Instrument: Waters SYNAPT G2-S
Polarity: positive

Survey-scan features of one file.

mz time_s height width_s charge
381.109 514 5.0e3 21 -
139.988 514 3.3e3 133 -
313.235 517 2.3e3 25 -
269.208 517 1.9e3 25 -
335.125 522 2.6e4 13 -
351.098 522 1.8e4 13 -
579.352 522 1.1e4 13 -
571.320 522 9.5e3 17 -
610.354 522 5.7e3 32 -
735.418 526 1.9e4 20 -
757.432 526 1.4e4 17 -
683.404 526 8.5e3 17 -
691.392 526 5.0e3 17 -
478.277 526 3.6e3 20 -
149.024 526 1.8e3 20 -
573.340 530 1.9e4 15 1
617.366 530 1.9e4 15 -
639.380 530 1.1e4 15 2
581.327 530 1.0e4 24 -
625.354 530 9.3e3 24 -
596.353 530 5.0e3 17 -
661.392 530 4.9e3 15 -
623.377 530 2.2e3 28 -
560.317 530 1.6e3 15 -
485.288 534 2.7e4 17 -
529.314 534 9.6e3 17 1
537.302 534 4.2e3 28 -
771.484 537 6.1e4 15 -
815.510 537 2.9e4 15 -
683.431 537 1.3e4 12 -
228.233 537 3.2e3 15 -
639.405 542 6.4e3 17 -
331.224 542 6.0e3 13 -
313.214 542 4.5e3 13 -
634.450 542 2.6e3 17 -
311.126 546 4.6e3 17 -
350.266 546 2.4e3 17 -
228.232 554 2.9e3 17 -
341.266 559 5.2e4 15 1
297.240 559 4.2e4 12 1
385.292 559 4.0e4 15 1
429.318 559 3.1e4 20 -
473.344 559 9.8e3 24 -
443.333 559 5.6e3 28 1
399.307 559 5.6e3 23 1
357.240 559 4.8e3 15 -
487.359 559 3.1e3 20 1
311.256 571 4.0e4 16 1
355.282 571 1.5e4 16 1
327.229 571 3.9e3 20 -
184.889 571 2.6e3 79 1
371.255 571 1.8e3 16 -
171.149 571 1.8e3 263 1
337.235 574 1.8e4 16 1
144.102 574 3.2e3 132 -
256.264 574 3.2e3 25 -
282.279 579 2.6e3 16 -
282.222 582 4.2e3 16 -
325.271 587 7.5e3 16 1
170.097 587 6.1e3 243 1
413.322 594 8.3e3 25 -
369.297 594 7.8e3 15 -
550.627 599 1.3e4 13 -
301.075 602 1.8e3 127 1
383.313 615 2.6e3 15 -
495.339 615 1.9e3 12 -
413.265 635 1.3e4 16 1
429.240 635 1.0e4 16 -
273.167 635 2.5e3 243 -
393.296 638 4.2e3 16 -
553.380 643 2.2e3 15 -
217.105 646 5.8e3 243 -
215.126 646 3.4e3 243 -
173.079 650 6.6e3 243 -
441.296 662 4.4e3 16 1
457.270 662 3.9e3 20 1
125.082 662 2.3e3 243 -
362.926 662 2.0e3 120 -
317.121 666 1.8e3 243 -
229.141 686 4.1e3 248 -
124.087 694 8.8e3 238 1
610.182 718 7.5e3 16 -
611.182 718 4.8e3 16 -
612.179 718 3.4e3 16 -
631.111 718 1.8e3 16 -
684.201 722 3.3e3 16 1
102.128 789 1.9e3 15 -
165.113 789 1.9e3 25 -
103.956 793 7.3e3 20 -
158.964 793 5.8e3 25 -
105.954 793 3.2e3 20 -
146.980 793 2.0e3 20 -
230.140 797 4.4e3 20 -
144.982 797 4.3e3 20 -
194.118 797 2.7e3 20 -
139.988 802 6.2e4 21 -
247.166 802 2.8e3 28 -
118.086 802 2.8e3 56 -
125.986 805 4.9e3 15 -
130.958 805 3.5e3 12 -
138.972 805 2.0e3 12 -
131.930 810 6.0e3 15 -
113.964 817 1.7e4 36 -
131.950 825 1.7e3 28 -
137.988 830 1.4e4 28 1
190.933 830 6.7e3 28 -
141.959 830 4.1e3 36 -
126.972 830 3.5e3 43 -
236.938 830 3.2e3 36 -
112.956 830 3.1e3 32 -
158.961 830 2.8e3 28 -
117.935 830 2.7e3 36 -
142.966 830 2.6e3 39 -
114.972 830 2.6e3 28 -
167.917 830 2.5e3 36 -
208.944 833 2.6e3 36 -
130.967 833 2.6e3 24 -
191.940 833 2.4e3 39 -
209.939 838 1.8e3 72 -
